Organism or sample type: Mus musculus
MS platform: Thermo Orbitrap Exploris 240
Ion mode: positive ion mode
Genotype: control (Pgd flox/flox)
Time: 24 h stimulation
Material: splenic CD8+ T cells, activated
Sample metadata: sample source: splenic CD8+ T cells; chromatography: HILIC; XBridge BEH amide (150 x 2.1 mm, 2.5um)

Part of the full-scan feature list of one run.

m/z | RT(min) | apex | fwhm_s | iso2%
190.089 | 3.13 | 3.3e5 | 11 | -
160.043 | 3.13 | 3.1e5 | 18 | -
687.217 | 3.13 | 2.2e5 | 13 | -
284.331 | 3.13 | 1.8e5 | 19 | -
159.047 | 3.13 | 1.5e5 | 11 | -
223.154 | 3.13 | 1.1e5 | 13 | -
190.144 | 3.13 | 1.1e5 | 25 | -
782.618 | 3.13 | 1.1e5 | 7 | -
810.651 | 3.13 | 1.1e5 | 26 | -
282.099 | 3.13 | 9.8e4 | 16 | -
731.607 | 3.13 | 9.4e4 | 14 | -
761.635 | 3.13 | 7.9e4 | 22 | -
732.598 | 3.13 | 7.7e4 | 6 | -
226.180 | 3.13 | 7.7e4 | 14 | -
162.091 | 3.13 | 7.6e4 | 11 | -
136.076 | 3.13 | 7.5e4 | 10 | -
801.621 | 3.13 | 7.4e4 | 23 | -
825.658 | 3.13 | 6.5e4 | 22 | -
326.378 | 3.13 | 6.4e4 | 7 | -
128.070 | 3.13 | 6.4e4 | 10 | -
174.112 | 3.13 | 6.2e4 | 7 | -
838.565 | 3.13 | 6.0e4 | 12 | -
246.170 | 3.13 | 6.0e4 | 11 | -
217.107 | 3.13 | 5.7e4 | 9 | -
239.128 | 3.13 | 5.4e4 | 11 | -
304.176 | 3.13 | 5.0e4 | 20 | -
243.134 | 3.13 | 4.6e4 | 7 | -
343.296 | 3.15 | 1.7e5 | 12 | -
186.149 | 3.15 | 1.1e5 | 22 | -
183.101 | 3.15 | 8.9e4 | 11 | -
249.134 | 3.15 | 7.6e4 | 13 | -
123.080 | 3.15 | 7.1e4 | 10 | -
389.258 | 3.15 | 7.0e4 | 39 | -
189.058 | 3.15 | 5.9e4 | 6 | -
171.138 | 3.15 | 5.7e4 | 13 | -
175.096 | 3.15 | 5.6e4 | 10 | -
169.122 | 3.15 | 5.5e4 | 7 | -
191.164 | 3.15 | 5.2e4 | 11 | -
160.076 | 3.17 | 5.0e5 | 15 | -
138.091 | 3.17 | 2.5e5 | 14 | -
815.637 | 3.17 | 1.6e5 | 25 | -
202.089 | 3.17 | 1.5e5 | 13 | -
312.362 | 3.17 | 1.4e5 | 22 | -
782.522 | 3.17 | 1.3e5 | 18 | -
808.545 | 3.17 | 1.1e5 | 18 | -
168.102 | 3.17 | 1.0e5 | 16 | -
198.149 | 3.17 | 9.8e4 | 16 | -
270.308 | 3.17 | 9.0e4 | 11 | -
270.306 | 3.17 | 8.8e4 | 12 | -
783.536 | 3.17 | 7.7e4 | 9 | -
812.673 | 3.17 | 7.0e4 | 9 | -
191.081 | 3.17 | 6.6e4 | 10 | -
192.159 | 3.17 | 6.6e4 | 11 | -
786.561 | 3.17 | 6.3e4 | 9 | -
867.668 | 3.17 | 6.2e4 | 20 | -
123.964 | 3.17 | 4.9e4 | 7 | -
230.248 | 3.18 | 1.4e5 | 13 | -
168.123 | 3.18 | 8.7e4 | 12 | -
184.097 | 3.18 | 7.7e4 | 11 | -
122.081 | 3.18 | 7.1e4 | 11 | -
299.149 | 3.18 | 6.3e4 | 7 | -
230.175 | 3.18 | 5.6e4 | 15 | -
330.212 | 3.18 | 5.0e4 | 5 | -
192.138 | 3.18 | 4.8e4 | 14 | -
332.318 | 3.18 | 4.7e4 | 6 | -
332.321 | 3.18 | 4.1e4 | 5 | -
353.117 | 3.20 | 2.4e5 | 14 | -
170.117 | 3.20 | 8.4e4 | 22 | -
228.268 | 3.20 | 8.1e4 | 12 | -
216.159 | 3.20 | 6.1e4 | 11 | -
146.980 | 3.22 | 3.8e5 | 13 | -
818.639 | 3.22 | 1.1e5 | 40 | -
270.326 | 3.22 | 8.6e4 | 6 | -
233.915 | 3.22 | 7.2e4 | 11 | -
256.300 | 3.22 | 6.8e4 | 8 | -
235.913 | 3.22 | 6.2e4 | 10 | -
564.359 | 3.22 | 5.8e4 | 24 | -
420.332 | 3.22 | 4.1e4 | 35 | -
760.526 | 3.23 | 9.2e4 | 12 | -
810.559 | 3.23 | 7.2e4 | 21 | -
290.123 | 3.23 | 6.6e4 | 41 | -
328.212 | 3.23 | 4.2e4 | 10 | -
225.159 | 3.23 | 4.0e4 | 24 | -
344.207 | 3.25 | 1.4e5 | 19 | -
311.163 | 3.25 | 6.7e4 | 18 | -
312.147 | 3.25 | 4.0e4 | 36 | -
134.117 | 3.27 | 2.0e5 | 19 | -
139.119 | 3.27 | 1.2e5 | 3 | -
157.130 | 3.27 | 9.8e4 | 6 | -
148.133 | 3.28 | 3.1e5 | 8 | -
488.301 | 3.28 | 2.6e5 | 14 | -
736.544 | 3.28 | 1.9e5 | 10 | -
160.133 | 3.28 | 1.8e5 | 22 | -
228.170 | 3.28 | 1.3e5 | 10 | -
158.130 | 3.28 | 6.0e4 | 21 | -
143.154 | 3.30 | 6.5e5 | 19 | -
212.212 | 3.30 | 5.4e5 | 19 | -
201.160 | 3.30 | 4.6e5 | 22 | -
223.192 | 3.30 | 4.3e5 | 19 | -
251.223 | 3.30 | 3.7e5 | 20 | -
125.107 | 3.30 | 3.0e5 | 19 | -
144.138 | 3.30 | 3.0e5 | 20 | -
229.191 | 3.30 | 1.2e5 | 22 | -
255.111 | 3.30 | 9.2e4 | 20 | -
169.170 | 3.30 | 7.5e4 | 19 | -
140.120 | 3.30 | 7.2e4 | 20 | -
302.165 | 3.30 | 6.7e4 | 24 | -
253.095 | 3.30 | 5.7e4 | 20 | -
171.185 | 3.30 | 5.0e4 | 21 | -
407.219 | 3.30 | 4.6e4 | 28 | -
196.180 | 3.30 | 4.4e4 | 22 | -
193.170 | 3.30 | 4.3e4 | 17 | -
173.201 | 3.30 | 4.2e4 | 19 | -
172.109 | 3.30 | 4.1e4 | 28 | -
177.044 | 3.30 | 4.1e4 | 16 | -
203.139 | 3.30 | 3.9e4 | 8 | -
208.181 | 3.30 | 3.6e4 | 18 | -
279.254 | 3.30 | 3.6e4 | 17 | -
158.118 | 3.31 | 5.2e5 | 20 | -
140.107 | 3.31 | 2.3e5 | 20 | -
142.122 | 3.31 | 1.8e5 | 36 | -
156.149 | 3.31 | 1.7e5 | 21 | -
186.196 | 3.31 | 1.6e5 | 21 | -
299.138 | 3.31 | 1.5e5 | 25 | -
187.180 | 3.31 | 1.5e5 | 21 | -
145.170 | 3.31 | 1.4e5 | 19 | -
238.228 | 3.31 | 1.4e5 | 21 | -
228.207 | 3.31 | 1.3e5 | 20 | -
224.175 | 3.31 | 1.1e5 | 20 | -
226.191 | 3.31 | 9.8e4 | 19 | -
211.180 | 3.31 | 8.1e4 | 19 | -
165.138 | 3.31 | 7.3e4 | 19 | -
383.219 | 3.31 | 6.1e4 | 21 | -
168.138 | 3.31 | 5.6e4 | 23 | -
306.307 | 3.31 | 5.0e4 | 30 | -
124.112 | 3.31 | 4.9e4 | 21 | -
153.138 | 3.31 | 4.9e4 | 19 | -
840.621 | 3.31 | 4.5e4 | 19 | -
301.133 | 3.31 | 4.4e4 | 23 | -
254.223 | 3.31 | 4.2e4 | 18 | -
252.207 | 3.31 | 3.9e4 | 22 | -
126.128 | 3.31 | 3.7e4 | 25 | -
199.144 | 3.31 | 3.7e4 | 21 | -
819.575 | 3.31 | 3.4e4 | 14 | -
157.137 | 3.33 | 1.2e5 | 14 | -
202.144 | 3.33 | 7.6e4 | 23 | -
203.175 | 3.33 | 5.0e4 | 19 | -
844.654 | 3.33 | 4.9e4 | 19 | -
328.200 | 3.33 | 4.8e4 | 18 | -
866.637 | 3.33 | 4.5e4 | 18 | -
841.625 | 3.33 | 4.2e4 | 14 | -
816.554 | 3.33 | 3.9e4 | 18 | -
782.607 | 3.37 | 4.3e4 | 20 | -
732.511 | 3.37 | 3.7e4 | 20 | -
142.142 | 3.43 | 7.4e4 | 20 | -
476.307 | 3.47 | 1.1e5 | 35 | -
760.538 | 3.47 | 1.1e5 | 8 | -
157.130 | 3.47 | 9.3e4 | 16 | -
520.332 | 3.47 | 6.6e4 | 26 | -
758.534 | 3.47 | 3.5e4 | 18 | -
183.162 | 3.52 | 3.6e5 | 19 | -
185.160 | 3.52 | 1.1e5 | 16 | -
464.373 | 3.52 | 6.2e4 | 27 | -
227.111 | 3.52 | 4.2e4 | 18 | -
229.109 | 3.52 | 4.2e4 | 18 | -
460.312 | 3.52 | 4.1e4 | 25 | -
372.259 | 3.54 | 3.3e5 | 28 | -
289.169 | 3.54 | 1.4e5 | 7 | -
139.127 | 3.54 | 1.2e5 | 7 | -
416.285 | 3.54 | 1.0e5 | 26 | -
372.293 | 3.54 | 9.4e4 | 25 | -
453.235 | 3.54 | 6.2e4 | 9 | -
455.232 | 3.54 | 4.8e4 | 6 | -
782.532 | 3.54 | 4.6e4 | 19 | -
402.358 | 3.60 | 1.8e5 | 17 | -
344.261 | 3.60 | 1.6e5 | 22 | -
430.389 | 3.60 | 1.2e5 | 30 | -
670.273 | 3.60 | 3.7e4 | 38 | -
288.253 | 3.62 | 1.8e5 | 38 | -
315.144 | 3.62 | 4.8e4 | 38 | -
355.064 | 3.66 | 6.0e5 | 38 | 4
380.228 | 3.66 | 3.9e4 | 31 | -
437.345 | 3.66 | 3.5e4 | 42 | -
760.548 | 3.68 | 5.3e4 | 7 | -
200.245 | 3.68 | 4.2e4 | 35 | -
300.184 | 3.68 | 3.4e4 | 13 | -
151.096 | 3.70 | 5.5e5 | 13 | -
123.055 | 3.70 | 2.8e5 | 7 | -
180.159 | 3.70 | 4.3e4 | 27 | -
168.123 | 3.70 | 3.7e4 | 11 | -
133.086 | 3.72 | 1.8e5 | 13 | -
157.084 | 3.72 | 1.8e5 | 13 | -
191.081 | 3.72 | 7.7e4 | 11 | -
219.104 | 3.72 | 4.3e4 | 16 | -
344.316 | 3.78 | 9.3e4 | 21 | -
143.154 | 3.80 | 5.4e5 | 7 | -
158.118 | 3.80 | 5.2e5 | 7 | -
212.212 | 3.80 | 4.9e5 | 7 | -
201.160 | 3.80 | 4.0e5 | 7 | -
251.223 | 3.80 | 3.8e5 | 9 | -
223.192 | 3.80 | 3.6e5 | 9 | -
144.138 | 3.80 | 3.5e5 | 7 | -
238.227 | 3.80 | 1.5e5 | 9 | -
156.149 | 3.80 | 1.4e5 | 7 | -
187.180 | 3.80 | 1.3e5 | 7 | -
268.212 | 3.80 | 1.2e5 | 9 | -
373.262 | 3.80 | 1.1e5 | 7 | -
455.232 | 3.80 | 1.0e5 | 9 | -
331.108 | 3.80 | 9.4e4 | 6 | -
228.207 | 3.80 | 9.4e4 | 7 | -
145.170 | 3.80 | 9.2e4 | 10 | -
229.191 | 3.80 | 9.0e4 | 7 | -
224.175 | 3.80 | 8.7e4 | 9 | -
400.121 | 3.80 | 8.5e4 | 7 | -
211.180 | 3.80 | 8.0e4 | 6 | -
312.238 | 3.80 | 7.9e4 | 10 | -
226.191 | 3.80 | 7.7e4 | 7 | -
309.303 | 3.80 | 6.0e4 | 29 | -
375.260 | 3.80 | 6.0e4 | 6 | -
196.180 | 3.80 | 4.5e4 | 7 | -
312.126 | 3.80 | 4.4e4 | 5 | -
171.185 | 3.80 | 4.0e4 | 6 | -
193.170 | 3.80 | 3.7e4 | 6 | -
309.117 | 3.80 | 3.6e4 | 9 | -
289.169 | 3.82 | 3.1e5 | 9 | 102
125.107 | 3.82 | 2.7e5 | 7 | -
453.235 | 3.82 | 1.5e5 | 9 | -
534.269 | 3.82 | 1.2e5 | 9 | -
536.266 | 3.82 | 8.9e4 | 9 | -
451.238 | 3.82 | 8.7e4 | 9 | -
140.120 | 3.82 | 6.2e4 | 6 | -
532.272 | 3.82 | 5.8e4 | 6 | -
260.082 | 3.82 | 5.8e4 | 6 | -
253.096 | 3.82 | 5.8e4 | 7 | -
482.405 | 3.82 | 5.3e4 | 32 | -
252.207 | 3.82 | 5.0e4 | 6 | -
538.263 | 3.82 | 4.3e4 | 6 | -
452.394 | 3.82 | 4.2e4 | 35 | -
370.203 | 3.82 | 3.9e4 | 6 | -
268.089 | 3.82 | 3.7e4 | 12 | -
279.254 | 3.82 | 3.5e4 | 5 | -
335.115 | 3.82 | 3.5e4 | 6 | -
293.163 | 3.84 | 7.9e4 | 9 | -
208.134 | 3.84 | 5.3e4 | 6 | -
372.200 | 3.84 | 5.1e4 | 6 | -
266.092 | 3.84 | 3.6e4 | 10 | -
556.442 | 3.84 | 3.5e4 | 22 | -
210.131 | 3.84 | 3.5e4 | 5 | -
192.175 | 3.86 | 2.9e5 | 31 | -
291.116 | 3.86 | 1.5e5 | 10 | -
316.284 | 3.86 | 1.5e5 | 20 | -
246.152 | 3.86 | 9.1e4 | 9 | -
577.164 | 3.86 | 3.5e4 | 8 | -
160.043 | 3.88 | 6.4e5 | 4 | -
196.154 | 3.88 | 3.5e5 | 41 | -
176.074 | 3.88 | 2.3e5 | 5 | -
122.100 | 3.88 | 4.4e4 | 10 | -
232.136 | 3.88 | 3.9e4 | 5 | -
256.175 | 3.90 | 4.3e5 | 6 | -
157.084 | 3.90 | 2.2e5 | 8 | -
435.444 | 3.90 | 9.8e4 | 7 | -
228.195 | 3.90 | 5.2e4 | 35 | -
239.141 | 3.90 | 4.1e4 | 8 | -
173.071 | 3.90 | 3.9e4 | 5 | -
123.055 | 3.92 | 3.9e5 | 6 | -
272.185 | 3.92 | 2.7e5 | 7 | -
255.159 | 3.92 | 1.7e5 | 7 | -
200.231 | 3.92 | 1.2e5 | 34 | -
148.039 | 3.92 | 1.2e5 | 10 | -
438.379 | 3.92 | 4.0e4 | 31 | -
237.196 | 3.94 | 5.0e5 | 7 | -
393.159 | 3.94 | 4.1e5 | 4 | -
123.092 | 3.94 | 3.0e5 | 8 | -
357.088 | 3.94 | 1.8e5 | 4 | -
161.046 | 3.94 | 1.6e5 | 5 | -
289.100 | 3.94 | 1.3e5 | 6 | -
416.228 | 3.94 | 1.1e5 | 4 | -
459.090 | 3.94 | 1.1e5 | 9 | -
162.038 | 3.94 | 9.8e4 | 5 | -
224.074 | 3.94 | 5.6e4 | 6 | -
328.157 | 3.94 | 5.3e4 | 5 | -
367.115 | 3.96 | 6.7e5 | 4 | -
517.331 | 3.96 | 6.4e5 | 4 | -
176.071 | 3.96 | 5.3e5 | 5 | -
643.226 | 3.96 | 4.2e5 | 3 | -
143.154 | 3.96 | 3.6e5 | 3 | -
367.132 | 3.96 | 3.4e5 | 4 | -
158.117 | 3.96 | 3.4e5 | 4 | -
212.212 | 3.96 | 3.3e5 | 4 | -
532.106 | 3.96 | 2.9e5 | 9 | -
186.168 | 3.96 | 2.9e5 | 6 | -
204.105 | 3.96 | 2.8e5 | 6 | -
400.215 | 3.96 | 2.8e5 | 5 | -
201.160 | 3.96 | 2.6e5 | 4 | -
171.138 | 3.96 | 2.6e5 | 5 | -
154.123 | 3.96 | 2.3e5 | 4 | -
144.138 | 3.96 | 2.3e5 | 3 | -
125.107 | 3.96 | 2.3e5 | 3 | -
529.248 | 3.96 | 2.1e5 | 3 | -
358.295 | 3.96 | 1.9e5 | 4 | -
500.304 | 3.96 | 1.8e5 | 5 | -
330.264 | 3.96 | 1.7e5 | 3 | -
160.133 | 3.96 | 1.6e5 | 4 | -
185.184 | 3.96 | 1.6e5 | 3 | -
307.111 | 3.96 | 1.5e5 | 6 | -
156.149 | 3.96 | 1.2e5 | 3 | -
238.228 | 3.96 | 1.2e5 | 4 | -
315.109 | 3.96 | 1.1e5 | 7 | -
398.290 | 3.96 | 9.8e4 | 3 | -
212.128 | 3.96 | 9.1e4 | 7 | -
274.201 | 3.96 | 9.0e4 | 7 | -
202.144 | 3.96 | 8.6e4 | 6 | -
172.097 | 3.96 | 7.7e4 | 24 | -
332.207 | 3.96 | 6.6e4 | 32 | -
346.223 | 3.96 | 6.6e4 | 6 | -
526.431 | 3.96 | 5.3e4 | 34 | -
304.175 | 3.96 | 4.8e4 | 52 | -
354.185 | 3.98 | 6.1e5 | 6 | -
742.541 | 3.98 | 6.1e5 | 6 | -
776.560 | 3.98 | 5.9e5 | 7 | -
175.087 | 3.98 | 4.3e5 | 4 | -
202.089 | 3.98 | 4.3e5 | 13 | -
778.576 | 3.98 | 4.2e5 | 5 | -
192.159 | 3.98 | 3.9e5 | 3 | -
140.107 | 3.98 | 3.9e5 | 5 | -
774.545 | 3.98 | 3.5e5 | 6 | -
331.109 | 3.98 | 3.3e5 | 30 | -
327.337 | 3.98 | 3.2e5 | 4 | -
780.590 | 3.98 | 2.7e5 | 8 | -
227.660 | 3.98 | 2.5e5 | 9 | -
738.508 | 3.98 | 2.4e5 | 7 | -
338.163 | 3.98 | 2.1e5 | 5 | -
198.149 | 3.98 | 1.8e5 | 5 | -
762.509 | 3.98 | 1.6e5 | 4 | -
172.133 | 3.98 | 1.4e5 | 5 | -
669.205 | 3.98 | 1.2e5 | 5 | -
251.185 | 3.98 | 1.1e5 | 6 | -
722.513 | 3.98 | 1.0e5 | 4 | -
214.144 | 3.98 | 8.9e4 | 7 | -
310.167 | 3.98 | 7.2e4 | 5 | -
714.509 | 3.98 | 6.4e4 | 5 | -
184.133 | 3.98 | 5.7e4 | 6 | -
169.133 | 3.98 | 5.5e4 | 9 | -
128.107 | 3.98 | 5.2e4 | 13 | -
193.143 | 3.98 | 5.2e4 | 62 | -
856.586 | 3.99 | 6.2e5 | 5 | -
830.570 | 3.99 | 6.1e5 | 5 | -
766.575 | 3.99 | 5.8e5 | 5 | -
822.602 | 3.99 | 5.4e5 | 5 | -
884.618 | 3.99 | 4.9e5 | 4 | -
804.555 | 3.99 | 4.4e5 | 5 | -
820.622 | 3.99 | 4.0e5 | 5 | -
824.617 | 3.99 | 4.0e5 | 6 | 26
818.607 | 3.99 | 3.9e5 | 5 | -
914.664 | 3.99 | 3.9e5 | 5 | -
882.602 | 3.99 | 3.8e5 | 4 | -
716.524 | 3.99 | 3.6e5 | 7 | -
820.586 | 3.99 | 3.2e5 | 5 | -
822.638 | 3.99 | 2.9e5 | 6 | -
854.570 | 3.99 | 2.9e5 | 4 | -
272.113 | 3.99 | 2.8e5 | 4 | -
910.633 | 3.99 | 2.8e5 | 4 | -
155.154 | 3.99 | 2.6e5 | 4 | -
912.648 | 3.99 | 2.4e5 | 4 | -
159.047 | 3.99 | 2.3e5 | 19 | -
171.113 | 3.99 | 2.0e5 | 3 | -
227.658 | 3.99 | 1.7e5 | 17 | -
818.570 | 3.99 | 1.7e5 | 5 | -
880.587 | 3.99 | 1.5e5 | 6 | -
165.021 | 3.99 | 1.4e5 | 4 | -
690.508 | 3.99 | 1.4e5 | 10 | -
738.544 | 3.99 | 1.2e5 | 5 | -
702.544 | 3.99 | 1.2e5 | 7 | -
225.034 | 3.99 | 1.1e5 | 5 | -
170.117 | 3.99 | 1.0e5 | 7 | -
186.125 | 3.99 | 9.7e4 | 10 | -
228.268 | 3.99 | 9.1e4 | 6 | -
536.165 | 3.99 | 7.1e4 | 250 | -
848.655 | 3.99 | 5.6e4 | 4 | -
286.310 | 4.01 | 3.9e5 | 4 | -
778.540 | 4.01 | 3.8e5 | 5 | -
184.097 | 4.01 | 3.2e5 | 7 | -
824.654 | 4.01 | 3.1e5 | 8 | 24
850.633 | 4.01 | 1.2e5 | 4 | -
272.138 | 4.01 | 1.0e5 | 78 | -
811.554 | 4.01 | 9.9e4 | 4 | -
172.109 | 4.01 | 9.6e4 | 16 | -
752.524 | 4.01 | 9.2e4 | 6 | -
783.526 | 4.01 | 8.5e4 | 4 | -
124.076 | 4.01 | 7.5e4 | 6 | -
893.683 | 4.01 | 7.4e4 | 7 | -
191.164 | 4.01 | 6.2e4 | 44 | -
744.591 | 4.02 | 6.0e5 | 7 | -
800.618 | 4.02 | 3.4e5 | 7 | -
299.149 | 4.02 | 3.1e5 | 5 | -
165.076 | 4.02 | 1.7e5 | 4 | -
204.113 | 4.02 | 1.3e5 | 5 | -
742.574 | 4.02 | 9.8e4 | 5 | -
316.175 | 4.02 | 8.6e4 | 4 | -
237.135 | 4.02 | 4.3e4 | 4 | -
